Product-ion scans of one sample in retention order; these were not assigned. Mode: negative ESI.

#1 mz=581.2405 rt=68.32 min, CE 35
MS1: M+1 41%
239.193	13
285.265	18
493.140	5
537.222	100
544.738	8
562.771	7

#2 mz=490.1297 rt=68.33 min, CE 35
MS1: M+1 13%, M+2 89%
452.180	5
454.203	100

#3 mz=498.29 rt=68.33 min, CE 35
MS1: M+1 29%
165.044	15
181.803	10
273.229	7
290.155	5
311.977	6
335.258	9
345.270	5
355.270	61
365.653	7
382.823	11
407.793	7
410.107	7
416.333	13
426.198	17
444.050	12
444.766	7
452.270	12
453.265	10
454.128	9
460.185	28
462.255	100
480.486	34

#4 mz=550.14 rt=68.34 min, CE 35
201.912	15
219.977	45
286.074	4
316.202	16
392.119	5
420.246	8
421.087	5
449.186	5
454.221	74
460.040	6
461.701	5
482.241	8
490.184	8
496.552	6
503.908	6
505.663	9
514.114	100
531.282	7
532.275	10
541.716	22

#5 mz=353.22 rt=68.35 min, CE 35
259.273	14
309.332	15
335.317	100
336.266	7
337.268	15

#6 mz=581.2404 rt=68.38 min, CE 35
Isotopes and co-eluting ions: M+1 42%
239.225	6
285.217	32
534.962	5
537.222	100

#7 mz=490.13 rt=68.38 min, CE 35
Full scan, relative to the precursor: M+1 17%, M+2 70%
443.385	5
453.689	8
454.337	100
455.211	9
472.052	7

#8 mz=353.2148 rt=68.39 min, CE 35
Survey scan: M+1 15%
259.181	8
308.342	5
315.797	4
317.242	8
334.731	7
335.345	100

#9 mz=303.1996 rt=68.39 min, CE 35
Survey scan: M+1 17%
285.189	100

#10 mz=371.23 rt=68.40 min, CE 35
301.219	7
327.198	6
328.237	10
334.978	11
336.010	5
353.257	100

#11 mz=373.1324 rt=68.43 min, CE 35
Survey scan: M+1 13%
293.243	100
355.386	9

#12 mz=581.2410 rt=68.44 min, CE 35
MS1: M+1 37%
285.121	9
493.125	6
535.335	5
537.164	100
562.935	5

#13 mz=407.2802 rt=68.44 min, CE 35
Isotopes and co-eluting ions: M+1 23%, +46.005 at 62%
251.191	8
289.211	20
292.987	12
310.944	19
327.219	15
343.269	97
344.286	6
345.402	100
346.383	4
353.368	17
361.310	16
362.839	6
371.347	21
372.389	6
389.224	79
389.935	8

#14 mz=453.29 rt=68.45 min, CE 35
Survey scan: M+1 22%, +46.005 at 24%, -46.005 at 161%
407.425	100
416.977	6

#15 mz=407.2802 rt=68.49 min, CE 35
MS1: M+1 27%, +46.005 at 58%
251.243	10
289.263	27
311.038	17
325.385	12
327.390	21
341.384	10
343.266	100
344.316	7
346.310	9
353.312	28
361.257	5
371.250	18
388.766	6
389.435	29

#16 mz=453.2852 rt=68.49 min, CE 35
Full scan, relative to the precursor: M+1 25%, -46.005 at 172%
200.841	8
407.403	100
435.043	8

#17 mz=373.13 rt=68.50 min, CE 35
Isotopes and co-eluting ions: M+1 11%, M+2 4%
293.236	100
355.417	12

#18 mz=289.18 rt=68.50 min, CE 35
271.182	100

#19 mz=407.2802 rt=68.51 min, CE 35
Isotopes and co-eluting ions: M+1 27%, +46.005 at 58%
251.262	11
289.122	15
290.332	18
311.975	5
326.312	10
327.315	6
328.364	20
337.231	6
341.245	4
343.331	41
344.294	88
345.385	29
346.377	100
353.297	7
354.366	11
362.382	6
365.229	4
370.041	4
371.276	7
372.304	23
388.370	5
390.334	17

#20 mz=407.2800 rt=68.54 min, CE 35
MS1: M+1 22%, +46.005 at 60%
251.256	6
289.322	26
310.972	5
325.349	12
327.284	18
343.309	100
344.772	8
353.259	21
371.379	10
389.213	20

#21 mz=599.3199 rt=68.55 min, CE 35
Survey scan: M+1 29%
241.101	77
315.194	100
419.304	99
420.361	7
437.356	4
497.145	7
501.783	5
503.286	7
510.977	4
526.050	6
536.133	6
539.438	8
553.423	8
554.742	4
561.038	5
568.623	14
580.786	10

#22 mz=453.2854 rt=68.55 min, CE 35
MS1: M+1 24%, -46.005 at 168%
407.384	100

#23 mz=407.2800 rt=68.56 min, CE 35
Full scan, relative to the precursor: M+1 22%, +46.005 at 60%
251.307	5
252.195	4
289.192	14
290.299	17
311.969	4
326.280	8
328.360	14
342.181	8
343.362	36
344.349	100
345.343	48
346.430	89
353.362	16
354.439	16
363.835	5
372.298	15
389.324	5
390.379	20

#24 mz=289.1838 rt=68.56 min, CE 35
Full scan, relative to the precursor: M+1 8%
271.196	100
273.209	4

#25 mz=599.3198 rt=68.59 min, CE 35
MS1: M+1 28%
241.110	44
283.293	100
284.215	4
315.144	22
419.358	50
581.684	9

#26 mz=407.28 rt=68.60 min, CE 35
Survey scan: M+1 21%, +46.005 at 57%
251.278	5
289.240	27
290.280	22
326.391	12
328.344	8
344.343	100
345.366	46
346.415	72
353.298	8
354.322	34
363.071	5
370.066	4
371.340	7
372.281	13
389.298	7
390.386	20

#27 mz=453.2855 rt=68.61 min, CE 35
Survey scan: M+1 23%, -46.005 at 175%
200.920	15
359.381	6
407.334	15
408.396	100
410.271	9
418.218	4
418.998	6
437.062	10
439.254	5

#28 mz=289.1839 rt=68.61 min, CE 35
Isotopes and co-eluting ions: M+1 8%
271.268	100

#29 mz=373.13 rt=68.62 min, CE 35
293.260	100
327.325	8
355.338	42
357.074	34

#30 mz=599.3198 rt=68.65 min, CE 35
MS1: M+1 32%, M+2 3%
223.057	9
241.094	86
275.040	5
315.059	100
333.319	5
419.328	84
478.777	5
515.041	5
527.159	6
553.380	9
581.260	7

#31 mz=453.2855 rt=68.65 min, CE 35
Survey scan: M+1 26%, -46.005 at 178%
200.792	11
408.403	100
436.226	5
439.412	7

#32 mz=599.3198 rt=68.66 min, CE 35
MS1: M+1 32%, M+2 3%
241.074	37
283.324	100
315.121	36
333.065	4
419.395	65
420.381	6
582.212	10

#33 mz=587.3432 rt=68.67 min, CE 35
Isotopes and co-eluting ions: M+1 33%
398.408	5
407.424	100
437.509	8
497.355	8
499.207	5
532.968	7
541.027	12
543.502	4
569.585	7

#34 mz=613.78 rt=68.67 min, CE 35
265.090	9
363.211	10
388.320	13
430.396	24
457.220	7
476.356	10
484.198	39
502.290	17
505.256	11
506.012	7
518.697	19
524.044	15
530.138	8
550.196	7
555.304	12
567.274	26
568.181	29
569.508	19
570.449	7
573.390	44
578.210	19
595.461	100

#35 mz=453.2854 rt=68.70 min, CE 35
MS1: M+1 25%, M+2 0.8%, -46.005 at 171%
200.922	10
407.365	24
408.369	100
418.173	4
419.268	11

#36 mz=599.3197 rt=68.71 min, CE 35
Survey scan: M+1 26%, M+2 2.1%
222.953	11
241.046	57
315.156	100
316.074	13
419.401	89
420.305	19
504.071	5
539.306	6
554.090	6
564.021	8

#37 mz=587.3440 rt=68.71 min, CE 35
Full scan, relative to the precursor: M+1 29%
407.421	100
443.139	5
459.485	6
497.293	7
519.241	5
527.507	8
541.227	9
551.127	12
568.897	10
569.590	6

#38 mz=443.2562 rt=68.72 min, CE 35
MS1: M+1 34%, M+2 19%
335.721	5
346.920	11
353.317	11
371.420	4
381.027	10
385.263	7
397.474	17
406.271	9
407.440	100
425.345	18

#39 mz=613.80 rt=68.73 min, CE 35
223.195	18
271.248	30
328.149	32
372.782	44
400.054	20
407.498	29
426.515	17
437.199	21
456.917	100
463.094	18
497.249	37
531.158	22
537.377	24
539.411	46
541.087	17
566.635	42
567.332	58
576.787	22
579.858	28
582.499	29
594.889	68
595.593	50

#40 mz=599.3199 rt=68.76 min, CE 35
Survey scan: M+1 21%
223.023	7
240.973	35
283.281	100
315.052	31
419.290	58
420.435	13

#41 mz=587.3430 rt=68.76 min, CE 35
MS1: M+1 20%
407.419	100
427.391	9
467.950	15
512.850	9
541.101	8
542.881	4
544.615	12
551.510	7
552.312	4
569.313	9

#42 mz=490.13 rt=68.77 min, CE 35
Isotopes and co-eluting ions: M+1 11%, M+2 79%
446.735	4
454.200	100
472.047	5

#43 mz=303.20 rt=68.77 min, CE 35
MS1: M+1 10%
285.200	100

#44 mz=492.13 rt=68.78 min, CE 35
404.929	4
407.413	33
408.440	6
445.394	29
446.322	12
454.196	58
455.678	37
456.357	100
457.062	6
473.824	12

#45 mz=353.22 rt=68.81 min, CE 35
259.232	8
309.182	7
317.278	7
335.335	100
337.324	18

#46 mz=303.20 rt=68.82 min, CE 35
285.256	100

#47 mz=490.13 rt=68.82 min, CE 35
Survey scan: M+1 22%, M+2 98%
443.452	5
444.143	9
446.459	5
454.242	100
471.957	8

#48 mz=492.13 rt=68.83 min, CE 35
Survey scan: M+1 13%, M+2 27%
345.131	4
407.372	23
408.425	10
445.303	27
446.468	18
447.316	5
448.302	6
454.196	50
455.212	28
456.345	100
457.216	8

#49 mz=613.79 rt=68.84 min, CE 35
273.220	31
281.308	14
317.158	23
321.322	24
323.767	14
379.311	16
414.409	14
485.122	16
507.598	31
516.993	25
517.974	33
545.082	23
565.484	80
567.052	96
568.404	55
569.381	23
570.587	75
575.389	15
577.149	31
591.132	17
595.647	100
596.421	17

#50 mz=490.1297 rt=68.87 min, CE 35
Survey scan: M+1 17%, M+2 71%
443.849	6
454.187	100
455.200	6
472.204	8
473.226	4

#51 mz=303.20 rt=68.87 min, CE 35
285.201	100

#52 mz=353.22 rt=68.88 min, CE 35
259.249	6
309.175	6
317.195	6
335.243	100
337.200	19

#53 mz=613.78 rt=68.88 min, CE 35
323.874	18
343.296	36
372.214	18
409.425	23
454.475	18
476.477	45
483.354	33
492.972	27
538.954	46
539.556	42
542.497	36
553.271	19
566.613	23
567.653	68
568.398	100
575.078	24
576.909	92
579.522	19
583.029	19
595.224	20
596.351	42
598.837	56

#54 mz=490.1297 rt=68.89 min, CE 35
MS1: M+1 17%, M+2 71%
374.151	6
407.453	16
445.468	7
446.239	8
454.303	50
455.454	44
456.337	100
473.948	12
475.316	5

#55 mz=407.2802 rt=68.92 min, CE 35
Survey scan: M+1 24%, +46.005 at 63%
289.250	35
310.945	14
323.261	6
325.359	10
327.392	27
341.271	7
343.357	100
351.371	7
353.303	26
361.057	6
363.129	5
371.288	25
389.318	48

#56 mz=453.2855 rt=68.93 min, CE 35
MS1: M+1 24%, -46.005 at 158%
200.809	12
407.411	100

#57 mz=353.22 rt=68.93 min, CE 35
259.234	10
307.096	7
311.026	5
317.177	10
335.283	100
337.262	19

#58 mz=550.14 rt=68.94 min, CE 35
201.944	14
220.025	69
307.097	9
366.958	7
368.913	11
389.148	11
407.145	11
429.234	9
451.854	8
454.245	43
457.511	11
460.333	10
465.836	6
476.264	8
478.222	14
504.193	12
506.161	13
514.208	100
528.963	6
530.998	10
532.188	27
533.247	11

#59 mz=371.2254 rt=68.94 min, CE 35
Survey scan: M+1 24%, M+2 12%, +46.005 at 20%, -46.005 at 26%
309.357	5
327.243	8
335.239	8
353.318	100

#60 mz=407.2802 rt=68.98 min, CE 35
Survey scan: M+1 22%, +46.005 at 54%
289.283	14
310.916	21
312.071	5
325.318	9
327.222	13
341.296	5
343.319	100
344.733	16
345.382	52
371.345	17
389.308	58

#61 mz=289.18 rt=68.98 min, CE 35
271.287	100

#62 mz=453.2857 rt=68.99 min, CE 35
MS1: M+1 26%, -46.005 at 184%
200.798	6
361.274	6
380.088	4
393.404	7
407.307	100
409.742	8
415.241	14
435.080	11

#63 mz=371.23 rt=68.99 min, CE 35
199.197	4
299.164	5
309.197	8
327.081	6
335.346	18
353.224	100
355.200	5

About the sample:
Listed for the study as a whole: food metagenome, blank sample
Instrument: LTQ-FT (Thermo Fisher Scientific)
Sample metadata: food: Yogurt; organism: food metagenome
Study: Untargeted metabolome analysis of foods using LC-MS (1)
